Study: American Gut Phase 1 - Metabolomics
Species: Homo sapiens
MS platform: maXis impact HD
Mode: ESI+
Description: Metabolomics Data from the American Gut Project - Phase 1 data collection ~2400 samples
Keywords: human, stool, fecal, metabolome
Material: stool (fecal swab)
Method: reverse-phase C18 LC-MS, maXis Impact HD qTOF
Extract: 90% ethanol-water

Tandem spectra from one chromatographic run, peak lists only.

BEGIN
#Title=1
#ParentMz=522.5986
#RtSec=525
m/e,Abund
160.1251,3
176.1422,2
191.8955,3
203.1050,4
227.1996,11
228.2015,4
243.1930,3
265.1440,3
269.2050,3
277.8128,2
280.2438,3
283.2634,7
290.8295,3
299.0509,2
311.2988,4
312.3005,3
321.2608,4
338.2596,2
512.1434,3
519.4421,2
520.5898,3
522.5990,100
END

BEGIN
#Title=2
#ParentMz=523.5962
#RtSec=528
m/e,Abund
81.0677,12
98.9863,7
135.1179,10
138.0875,10
151.0425,6
157.0478,8
190.8984,12
223.2160,8
227.2038,14
265.2709,8
416.0192,7
437.3342,10
442.8081,11
466.4153,8
484.3556,12
487.1468,7
497.7012,14
509.4337,11
520.3951,8
520.4984,12
520.5864,7
523.5993,100
END

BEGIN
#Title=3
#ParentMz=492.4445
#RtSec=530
m/e,Abund
81.0686,23
95.0871,19
98.9825,100
141.0986,17
163.1089,20
181.0879,24
184.1750,16
227.2030,15
255.2329,19
265.2440,19
267.1850,25
283.2621,23
325.1392,30
327.1223,20
435.3685,42
436.3416,19
471.2694,35
475.2915,23
488.7445,21
490.3855,16
490.4641,18
492.4445,89
END

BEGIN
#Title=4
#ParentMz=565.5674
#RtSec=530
m/e,Abund
83.0830,7
95.0859,7
108.9854,8
227.1993,15
249.1826,6
265.2472,27
281.2851,11
282.2777,98
283.2659,26
299.2703,6
299.3017,17
300.3139,13
309.3253,11
310.3076,92
311.3094,41
312.2867,6
312.3122,6
327.3322,14
328.3446,6
336.8245,7
563.3691,8
565.5688,100
END

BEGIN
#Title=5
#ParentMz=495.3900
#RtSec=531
m/e,Abund
85.0997,13
95.0860,11
98.9841,100
115.0512,12
132.0717,12
154.1175,10
155.0135,18
175.0044,12
203.1270,14
261.2162,11
267.1689,45
270.3173,13
283.1560,11
287.8023,10
373.3787,10
375.2644,10
419.8080,17
435.3393,12
437.3222,13
475.4012,16
475.4562,12
493.5451,14
END

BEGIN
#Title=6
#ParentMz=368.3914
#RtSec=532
m/e,Abund
95.0830,8
97.0987,6
99.1213,15
115.0956,6
144.1390,12
200.2007,5
258.2209,6
297.2945,5
366.3741,20
368.3885,100
END

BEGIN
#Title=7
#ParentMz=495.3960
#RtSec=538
m/e,Abund
98.9829,100
110.0947,10
155.1848,9
170.1046,7
177.1602,9
202.0799,11
267.1748,21
278.2789,8
343.8245,8
353.0083,7
435.3616,32
439.9742,8
454.3435,7
457.3575,25
458.4829,7
465.3799,10
487.2060,9
492.5545,16
493.0067,7
493.3990,7
493.5494,13
495.3903,13
END

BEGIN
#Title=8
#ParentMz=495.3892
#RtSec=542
m/e,Abund
87.0424,7
98.9833,100
149.1326,6
158.1238,4
169.1873,5
173.0243,4
175.1275,5
199.1657,5
267.1105,6
267.1669,13
283.2557,6
285.1765,5
289.1502,4
311.1682,6
397.7509,6
435.3625,24
452.7288,4
454.3284,7
457.3368,16
493.4461,6
493.5461,6
493.6671,8
END

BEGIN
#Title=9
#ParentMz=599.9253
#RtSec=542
m/e,Abund
83.0870,15
87.0433,21
90.0623,19
115.0848,16
117.0915,13
131.0681,11
133.0831,17
180.0006,11
199.1450,12
203.1214,16
227.2002,80
228.2050,61
255.2319,100
256.2289,14
274.0975,13
331.3275,12
357.7218,11
371.2425,25
424.3087,11
585.5168,14
596.6285,14
599.9218,39
END

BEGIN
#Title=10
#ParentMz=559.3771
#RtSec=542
m/e,Abund
75.0679,16
81.0287,16
115.1094,17
183.1358,15
233.1799,13
244.1471,15
256.2373,14
262.2518,14
282.2677,14
283.2617,18
310.3062,17
315.2350,15
319.2564,15
337.2429,20
429.2851,15
445.2909,17
515.3219,14
556.3719,33
557.0583,14
557.2670,22
557.3705,32
559.3824,100
END

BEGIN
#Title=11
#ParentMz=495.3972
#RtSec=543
m/e,Abund
87.0435,11
98.9824,100
116.9963,4
118.9970,5
187.0346,4
240.1643,4
242.2867,8
250.2518,9
267.1704,13
284.8168,4
287.1462,3
299.8127,6
315.2406,5
371.1118,4
435.3259,7
435.3647,21
453.3155,3
457.3324,6
467.8325,4
474.5309,4
478.4661,5
492.4529,5
END

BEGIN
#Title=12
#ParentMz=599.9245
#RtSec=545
m/e,Abund
87.0433,31
88.0528,8
133.0852,9
199.1683,14
203.1252,10
211.2071,12
214.9825,7
227.1995,100
228.2024,12
255.2281,87
256.2357,16
261.1672,11
290.8279,8
310.2095,7
312.7389,7
367.2780,7
395.2971,8
596.5984,8
597.4374,10
597.4782,9
597.9572,14
599.9232,65
END

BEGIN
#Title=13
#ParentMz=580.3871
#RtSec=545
m/e,Abund
117.0900,10
121.1010,9
148.0908,9
199.1660,12
227.1992,39
240.9410,10
255.2313,65
256.2382,18
280.2596,23
283.2664,13
311.3146,21
324.2920,15
368.3202,9
491.7935,9
562.5692,10
563.5361,12
564.5724,9
569.8624,13
577.3969,14
577.9108,13
578.4137,23
580.3878,100
END

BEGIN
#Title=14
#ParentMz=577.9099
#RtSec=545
m/e,Abund
87.0425,29
117.0902,72
157.1021,22
175.1333,43
181.1493,21
186.1211,50
199.0074,27
199.1664,22
201.1130,21
227.1991,71
229.1396,23
255.2317,100
280.2705,38
321.2407,22
323.2953,27
331.2097,25
352.2557,22
429.2835,31
487.3288,21
505.3294,21
575.3680,30
577.9146,33
END

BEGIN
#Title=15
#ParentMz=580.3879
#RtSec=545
m/e,Abund
87.0418,6
117.0915,18
165.1310,6
175.1367,12
186.1251,7
227.1981,28
228.2035,13
255.2288,23
256.2347,6
282.2850,7
283.2694,11
296.2647,7
310.3073,8
313.3010,6
320.7338,5
466.3136,5
563.5209,5
564.5105,8
569.4070,7
577.9077,15
578.4123,19
580.3886,100
END

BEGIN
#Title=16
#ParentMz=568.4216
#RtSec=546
m/e,Abund
117.0898,7
135.1169,3
146.1016,4
175.1351,8
227.1997,6
255.2311,10
281.2945,26
282.2790,100
283.2800,24
299.3067,23
300.3091,8
309.3221,16
310.3108,82
311.3145,18
312.3213,3
327.3363,24
328.3359,4
547.5554,3
565.5668,86
565.6733,3
565.8617,3
566.5670,43
END

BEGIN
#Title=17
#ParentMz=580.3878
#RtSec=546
m/e,Abund
117.0902,20
146.1123,5
175.1339,7
215.1452,5
227.1991,24
228.1983,6
233.1728,5
245.1663,5
255.2338,19
268.3017,5
282.2779,5
283.2607,12
299.7440,6
371.2362,8
374.2559,5
544.1086,5
561.4857,8
569.3926,5
577.4073,7
577.9101,10
578.4095,18
580.3862,100
END

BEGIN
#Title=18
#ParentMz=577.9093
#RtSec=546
m/e,Abund
81.0294,29
87.0444,26
101.0939,39
117.0898,100
118.0919,20
175.1300,35
199.1016,22
204.1535,20
215.1488,30
227.1968,89
244.1598,24
255.2304,82
273.1985,26
280.2553,28
296.2560,21
323.2490,22
575.3750,32
575.4096,52
575.4944,29
575.9243,27
576.3922,30
577.9114,57
END

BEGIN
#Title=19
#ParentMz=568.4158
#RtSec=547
m/e,Abund
117.0915,9
175.1338,4
227.1979,2
233.1771,2
255.2281,7
281.2923,13
282.2195,2
282.2791,100
283.2790,16
299.3058,19
300.3097,4
309.3199,9
310.2657,2
310.3097,99
311.3110,15
312.3153,7
327.3344,16
328.3371,3
565.3693,3
565.5676,60
566.5694,30
568.4108,4
END

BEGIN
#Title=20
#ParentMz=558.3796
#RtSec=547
m/e,Abund
87.0443,18
122.1041,19
124.0865,81
133.0796,16
201.1606,19
203.1276,27
227.1700,18
227.2060,29
233.1749,16
255.2247,27
264.2690,22
265.2652,16
392.1939,17
420.3117,20
447.2609,39
491.4914,19
503.3264,21
540.3524,18
555.4257,27
555.9404,18
556.3776,51
558.3751,100
END

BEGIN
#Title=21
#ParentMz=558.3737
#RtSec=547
m/e,Abund
124.0861,23
124.1195,8
131.0658,8
133.0931,11
141.1287,7
190.9149,10
203.1315,6
211.2072,8
215.1054,7
219.1258,8
227.2060,20
239.1400,6
255.2289,16
457.2791,7
536.3640,8
552.8716,7
554.3933,7
555.4058,10
556.3638,12
556.4059,14
556.5129,9
558.3737,100
END

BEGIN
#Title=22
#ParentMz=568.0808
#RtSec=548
m/e,Abund
89.0850,3
115.0753,4
117.0892,10
133.0809,3
175.1190,6
227.2044,3
233.1749,3
281.2881,12
282.2782,100
283.2798,16
299.3052,24
309.3230,15
310.2486,4
310.3105,96
311.3158,15
313.3123,3
327.3393,16
328.3401,5
455.1422,3
565.3166,3
565.5689,60
566.5723,36
END

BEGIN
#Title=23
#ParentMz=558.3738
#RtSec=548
m/e,Abund
87.0422,17
108.0841,8
124.0868,58
145.0845,8
148.1181,7
203.1244,10
213.1671,7
227.2002,26
255.2323,29
309.3270,8
333.1902,7
337.2169,7
367.2408,7
373.2683,8
393.1057,7
405.2868,9
428.4246,7
429.3811,6
515.3267,8
555.8901,17
556.3775,10
558.3754,100
END

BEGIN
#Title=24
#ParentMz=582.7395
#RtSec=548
m/e,Abund
110.1077,14
117.0892,32
157.1003,10
186.1213,18
229.1432,19
229.2085,9
241.9641,10
244.1691,22
258.1668,10
273.1868,20
280.2557,16
283.2639,10
310.3069,18
311.2890,10
341.3238,12
457.3597,10
524.3375,9
579.3765,10
579.8286,11
580.3917,100
580.5214,24
580.8852,92
END

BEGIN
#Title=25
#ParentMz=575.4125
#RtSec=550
m/e,Abund
117.0909,100
175.1306,52
179.1071,19
204.1536,16
215.1459,13
233.1740,31
282.2809,40
292.2280,12
302.2061,13
367.3547,30
389.2495,27
407.2925,13
447.2922,18
476.3426,12
509.3047,13
554.5056,27
555.3922,16
572.4249,34
572.5275,15
573.3564,24
573.5316,27
575.4158,23
END

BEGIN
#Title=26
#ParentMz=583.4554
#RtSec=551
m/e,Abund
79.0546,3
81.0287,5
111.0822,3
117.0883,8
118.0900,8
135.1166,3
186.1223,12
199.1281,3
221.2224,3
228.1446,3
244.1645,5
261.2645,3
281.2591,3
380.7510,3
383.3528,4
580.3334,3
580.3908,10
580.5607,3
580.9057,6
581.3307,3
581.4429,100
583.4512,61
END

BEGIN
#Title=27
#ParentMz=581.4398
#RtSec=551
m/e,Abund
99.0815,1
101.0981,1
117.0955,2
175.1304,2
194.1687,1
198.9103,1
215.1453,2
227.1987,2
228.2081,1
264.2434,1
267.1710,1
282.2834,1
283.2604,1
328.7498,1
331.1850,1
367.3586,3
368.3683,1
377.1877,1
578.4980,1
579.2459,1
579.5510,2
581.4396,100
END

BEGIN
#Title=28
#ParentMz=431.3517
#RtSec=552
m/e,Abund
98.9842,100
116.9901,8
137.0531,7
151.0720,8
161.0602,6
165.0560,8
165.0911,20
167.0692,47
174.0672,7
174.1339,5
177.0909,7
179.0679,5
190.0926,5
194.0850,5
203.1044,5
207.1013,7
217.1207,6
235.1339,7
413.3410,6
429.3071,13
429.3691,17
431.3534,83
END

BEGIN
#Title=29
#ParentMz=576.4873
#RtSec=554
m/e,Abund
117.0945,16
138.0923,11
171.1387,24
186.1217,9
198.8754,12
199.1532,10
204.1574,10
215.1337,9
227.2009,100
228.1984,18
229.2096,9
255.2239,10
276.2525,10
283.2586,25
313.1885,10
368.3954,13
428.2686,11
559.4573,15
561.4686,13
573.3634,24
573.4229,18
574.9272,11
END

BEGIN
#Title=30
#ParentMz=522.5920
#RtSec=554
m/e,Abund
87.0546,5
99.0798,5
107.0828,4
121.0851,3
174.0940,4
190.9044,4
195.9674,3
224.0692,3
227.1947,5
228.1258,5
241.1600,4
250.2513,7
251.2548,4
270.3134,9
293.2501,3
294.9576,3
299.0573,4
325.2751,5
446.3837,6
468.5072,6
504.4715,5
522.5941,100
END
